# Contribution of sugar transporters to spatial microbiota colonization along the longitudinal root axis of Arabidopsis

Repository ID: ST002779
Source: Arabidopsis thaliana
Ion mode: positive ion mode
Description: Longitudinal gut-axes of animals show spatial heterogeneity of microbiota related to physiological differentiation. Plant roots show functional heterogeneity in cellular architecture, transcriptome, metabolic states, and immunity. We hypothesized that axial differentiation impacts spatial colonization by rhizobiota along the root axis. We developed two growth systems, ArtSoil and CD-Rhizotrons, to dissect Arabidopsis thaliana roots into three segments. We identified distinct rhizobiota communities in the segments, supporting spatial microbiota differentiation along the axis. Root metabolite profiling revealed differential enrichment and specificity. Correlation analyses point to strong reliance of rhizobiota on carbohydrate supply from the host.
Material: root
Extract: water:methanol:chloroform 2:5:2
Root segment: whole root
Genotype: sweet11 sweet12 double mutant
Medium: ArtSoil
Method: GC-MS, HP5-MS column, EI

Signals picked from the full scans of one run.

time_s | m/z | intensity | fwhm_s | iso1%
519 | 117.0 | 9.4e4 | 2 | 17
520 | 147.1 | 5.7e5 | 2 | 16
520 | 103.0 | 8.0e4 | 2 | -
520 | 300.1 | 4.2e6 | 2 | -
520 | 301.1 | 2.4e6 | 2 | 18
520 | 73.1 | 2.0e6 | 2 | 9
520 | 133.0 | 6.4e5 | 2 | 16
520 | 193.0 | 5.8e5 | 2 | 19
520 | 191.0 | 4.6e5 | 2 | 21
520 | 135.0 | 2.3e5 | 2 | 12
520 | 131.0 | 1.7e5 | 2 | -
520 | 189.0 | 1.4e5 | 2 | 23
520 | 269.0 | 1.2e5 | 2 | 23
520 | 227.0 | 1.2e5 | 2 | 14
520 | 151.0 | 1.2e5 | 2 | 12
520 | 115.0 | 8.9e4 | 2 | -
520 | 181.0 | 8.6e4 | 2 | 14
520 | 119.0 | 8.3e4 | 2 | -
520 | 137.0 | 7.1e4 | 2 | 12
520 | 179.0 | 6.5e4 | 2 | -
520 | 177.0 | 6.5e4 | 2 | -
520 | 121.0 | 5.8e4 | 2 | 11
520 | 255.0 | 4.0e4 | 2 | 24
520 | 105.0 | 4.0e4 | 2 | -
520 | 77.0 | 3.9e4 | 3 | -
520 | 167.0 | 3.1e4 | 2 | 13
520 | 314.1 | 3.3e6 | 2 | 27
520 | 283.1 | 1.0e6 | 2 | 24
520 | 207.0 | 8.2e5 | 2 | 21
520 | 211.0 | 4.4e5 | 2 | 15
520 | 225.0 | 3.8e5 | 2 | 17
520 | 221.1 | 1.1e5 | 2 | 24
520 | 165.0 | 5.9e4 | 2 | 18
520 | 253.0 | 5.3e4 | 2 | 23
520 | 267.0 | 4.9e4 | 2 | 27
520 | 132.1 | 3.4e4 | 2 | -
520 | 163.0 | 3.3e4 | 2 | -
530 | 180.0 | 2.9e4 | 1 | 14
532 | 158.1 | 1.2e5 | 1 | 15
532 | 73.1 | 1.1e5 | 2 | 11
532 | 117.1 | 6.3e4 | 1 | 12
532 | 130.0 | 4.2e4 | 2 | -
532 | 219.1 | 4.2e4 | 1 | -
532 | 218.1 | 2.7e4 | 1 | -
535 | 142.1 | 3.7e4 | 1 | 15
541 | 174.1 | 1.9e5 | 1 | 18
542 | 248.1 | 4.0e4 | 2 | 26
542 | 147.1 | 3.0e5 | 2 | 16
542 | 73.1 | 8.8e4 | 2 | 10
542 | 247.1 | 4.1e4 | 1 | -
546 | 341.0 | 5.4e4 | 1 | 33
546 | 429.1 | 2.7e4 | 1 | 45
548 | 71.1 | 3.8e4 | 2 | -
548 | 85.1 | 2.7e4 | 2 | 9
563 | 245.0 | 3.2e4 | 1 | 22
567 | 221.1 | 2.4e4 | 2 | 25
570 | 117.0 | 4.3e4 | 1 | 11
571 | 73.1 | 6.3e4 | 2 | 10
571 | 215.1 | 5.8e4 | 1 | 18
571 | 69.1 | 1.1e5 | 1 | -
571 | 72.1 | 4.7e4 | 1 | -
571 | 145.1 | 3.8e5 | 1 | 10
571 | 115.1 | 3.7e5 | 1 | 9
571 | 97.1 | 3.4e5 | 1 | 9
571 | 127.1 | 2.1e5 | 1 | -
571 | 129.1 | 1.5e5 | 1 | 13
571 | 111.1 | 8.1e4 | 1 | 11
571 | 128.1 | 7.6e4 | 1 | -
571 | 109.1 | 7.3e4 | 1 | -
571 | 71.1 | 4.8e4 | 2 | -
571 | 83.1 | 3.6e4 | 1 | -
571 | 87.1 | 2.9e4 | 1 | 10
571 | 201.2 | 2.5e4 | 1 | 15
571 | 85.1 | 2.5e4 | 2 | -
576 | 193.1 | 5.2e4 | 1 | 16
576 | 119.0 | 3.4e4 | 1 | 12
576 | 204.1 | 1.2e6 | 1 | 20
576 | 218.1 | 6.9e5 | 1 | 20
576 | 73.1 | 3.6e5 | 1 | 9
576 | 147.1 | 2.2e5 | 2 | 17
576 | 100.1 | 1.2e5 | 1 | 15
576 | 188.1 | 1.1e5 | 1 | -
576 | 278.1 | 7.9e4 | 1 | 27
576 | 306.1 | 5.2e4 | 1 | 29
576 | 189.1 | 4.5e4 | 1 | -
576 | 116.0 | 3.9e4 | 1 | -
576 | 133.0 | 3.7e4 | 2 | -
576 | 216.1 | 3.7e4 | 1 | -
576 | 117.0 | 2.5e4 | 2 | -
579 | 156.1 | 3.7e4 | 1 | 14
583 | 141.1 | 5.9e4 | 1 | 12
594 | 73.1 | 3.5e5 | 1 | 10
594 | 117.1 | 2.4e5 | 1 | 12
594 | 131.0 | 3.3e4 | 1 | -
594 | 133.0 | 3.1e4 | 1 | -
594 | 130.0 | 2.9e4 | 2 | -
594 | 218.1 | 4.8e5 | 1 | -
594 | 219.1 | 4.5e5 | 1 | 24
594 | 291.1 | 1.9e5 | 1 | -
594 | 147.1 | 1.7e5 | 2 | 18
594 | 292.1 | 1.1e5 | 1 | -
594 | 101.1 | 1.0e5 | 1 | 15
594 | 128.1 | 5.7e4 | 2 | -
594 | 129.0 | 5.1e4 | 1 | -
594 | 100.1 | 5.0e4 | 1 | -
594 | 293.1 | 4.7e4 | 1 | 31
594 | 203.1 | 4.0e4 | 1 | -
594 | 202.1 | 3.9e4 | 1 | -
594 | 320.1 | 3.4e4 | 2 | 31
595 | 71.1 | 1.4e5 | 2 | 12
595 | 85.1 | 1.1e5 | 2 | 13
595 | 99.1 | 3.2e4 | 2 | -
595 | 70.1 | 2.7e4 | 2 | -
600 | 73.1 | 9.2e4 | 2 | 10
600 | 147.1 | 1.5e5 | 2 | 17
600 | 221.1 | 1.5e5 | 2 | 24
600 | 281.0 | 5.7e4 | 2 | 28
600 | 355.1 | 3.3e4 | 2 | 36
600 | 267.0 | 3.1e4 | 2 | 27
602 | 201.1 | 2.9e4 | 2 | 19
613 | 160.1 | 1.3e5 | 1 | 13
613 | 73.1 | 1.0e5 | 2 | -
613 | 130.0 | 5.0e4 | 1 | -
613 | 117.0 | 3.6e4 | 1 | 15
613 | 116.1 | 3.3e4 | 1 | -
617 | 174.1 | 3.2e4 | 1 | 20
617 | 248.1 | 3.1e4 | 1 | 26
624 | 218.1 | 2.7e4 | 1 | 19
646 | 73.1 | 5.6e4 | 2 | 11
647 | 155.1 | 9.6e4 | 1 | 14
654 | 281.0 | 4.4e4 | 2 | 27
655 | 131.0 | 2.4e4 | 2 | 18
655 | 147.1 | 4.9e5 | 2 | 16
655 | 73.1 | 4.4e5 | 2 | 9
655 | 233.1 | 2.4e5 | 2 | 20
655 | 245.0 | 1.2e5 | 2 | 21
655 | 189.1 | 9.3e4 | 2 | -
655 | 190.1 | 7.9e4 | 2 | -
655 | 133.0 | 6.5e4 | 2 | 18
655 | 191.1 | 6.2e4 | 2 | 22
655 | 335.1 | 5.3e4 | 2 | 29
655 | 175.0 | 5.3e4 | 2 | 18
655 | 307.1 | 4.1e4 | 2 | 30
655 | 265.1 | 3.7e4 | 2 | 26
655 | 101.0 | 3.6e4 | 2 | 14
655 | 217.1 | 3.5e4 | 2 | 21
655 | 117.0 | 2.9e4 | 2 | 15
655 | 263.1 | 2.8e4 | 2 | 26
655 | 171.0 | 2.8e4 | 2 | 15
662 | 73.1 | 5.4e4 | 2 | -
662 | 117.1 | 3.1e4 | 2 | 16
662 | 243.1 | 3.0e4 | 2 | 23
662 | 115.1 | 2.6e4 | 1 | -
667 | 159.1 | 1.4e5 | 2 | 17
667 | 73.1 | 8.9e4 | 2 | 11
667 | 155.1 | 8.0e4 | 2 | 13
667 | 83.1 | 7.9e4 | 2 | 8
667 | 97.1 | 6.9e4 | 2 | 9
667 | 75.0 | 5.8e4 | 2 | 9
667 | 216.1 | 5.3e4 | 2 | 24
667 | 245.1 | 5.0e4 | 2 | 23
667 | 215.1 | 4.6e4 | 2 | -
667 | 143.0 | 4.3e4 | 2 | 16
667 | 69.0 | 3.3e4 | 2 | -
667 | 117.0 | 3.0e4 | 2 | 11
667 | 139.1 | 2.9e4 | 2 | 12
674 | 176.1 | 8.7e4 | 2 | 15
674 | 128.1 | 3.2e4 | 2 | -
674 | 217.1 | 4.3e4 | 2 | -
675 | 202.0 | 7.6e4 | 2 | 19
675 | 232.1 | 8.9e5 | 2 | 21
675 | 218.1 | 1.7e5 | 2 | 21
675 | 100.1 | 1.2e5 | 2 | 13
675 | 188.1 | 6.8e4 | 2 | -
675 | 117.0 | 3.5e4 | 2 | 12
675 | 133.0 | 3.3e4 | 3 | -
675 | 306.1 | 2.9e4 | 2 | 29
675 | 216.1 | 2.5e4 | 2 | -
675 | 73.1 | 4.5e5 | 3 | 10
675 | 149.0 | 2.8e4 | 3 | 12
676 | 147.1 | 2.6e5 | 3 | 17
676 | 156.1 | 1.5e6 | 2 | 13
676 | 258.1 | 1.7e5 | 2 | 23
676 | 230.1 | 1.3e5 | 2 | 21
677 | 75.0 | 6.5e4 | 4 | 10
677 | 84.1 | 9.9e4 | 2 | 9
680 | 174.1 | 8.0e5 | 2 | 19
680 | 147.1 | 2.6e5 | 2 | 16
680 | 304.2 | 2.6e5 | 2 | 31
680 | 73.1 | 1.7e5 | 2 | 10
680 | 86.0 | 5.1e4 | 2 | 13
680 | 216.1 | 4.0e4 | 2 | 22
680 | 246.1 | 3.8e4 | 2 | -
680 | 143.0 | 3.4e4 | 2 | -
680 | 100.0 | 3.1e4 | 2 | -
680 | 172.1 | 2.8e4 | 2 | -
683 | 173.1 | 5.5e4 | 2 | -
683 | 97.1 | 3.9e4 | 2 | 11
683 | 117.0 | 2.8e4 | 2 | 13
684 | 314.1 | 7.1e4 | 2 | 29
